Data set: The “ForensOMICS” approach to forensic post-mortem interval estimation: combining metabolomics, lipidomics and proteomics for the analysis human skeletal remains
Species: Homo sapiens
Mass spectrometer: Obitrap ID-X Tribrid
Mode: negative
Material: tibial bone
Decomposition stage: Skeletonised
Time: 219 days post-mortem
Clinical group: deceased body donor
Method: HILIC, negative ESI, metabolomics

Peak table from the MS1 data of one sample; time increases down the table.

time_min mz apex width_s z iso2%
3.93 774.536 7.8e4 7 - -
3.93 452.268 7.8e4 6 1 60
3.93 635.534 6.2e4 6 1 -
3.94 586.449 6.9e4 8 - -
3.94 519.326 4.8e4 11 - -
3.94 587.313 3.5e4 15 - -
3.94 683.491 3.0e4 12 - -
3.94 779.550 2.7e4 6 - -
3.95 829.711 5.8e4 8 1 -
3.95 1150.594 5.3e4 7 - -
3.95 1003.642 3.6e4 8 1 -
3.95 1176.625 3.2e4 17 - -
3.96 803.513 1.6e5 9 - -
3.96 441.356 9.6e4 6 1 -
3.96 1103.601 7.3e4 5 - -
3.96 1073.878 6.1e4 7 1 52
3.96 689.518 3.9e4 7 1 -
3.96 805.519 3.1e4 10 - -
3.96 1027.586 1.2e5 6 1 -
3.96 1163.626 1.1e5 8 1 32
3.96 568.401 1.1e5 12 1 -
3.96 715.625 1.0e5 12 1 -
3.96 989.607 9.0e4 7 1 -
3.96 1054.617 7.8e4 9 1 -
3.96 1078.632 7.4e4 9 1 49
3.96 775.540 4.4e4 6 - -
3.96 715.123 3.2e4 6 1 -
3.96 787.664 3.2e4 11 1 -
3.98 1065.636 1.5e5 20 - -
3.98 682.488 5.5e4 12 - -
3.98 726.384 5.4e4 34 - -
3.98 1015.624 3.2e4 6 1 -
3.98 394.273 3.1e4 7 - -
3.98 473.361 3.0e4 7 - -
3.98 468.329 3.3e4 13 - -
3.98 1129.616 3.1e4 5 1 -
3.99 765.480 2.7e4 5 1 -
4.00 603.388 4.0e4 7 - -
4.01 385.357 8.1e4 17 - -
4.01 433.333 5.8e4 6 - -
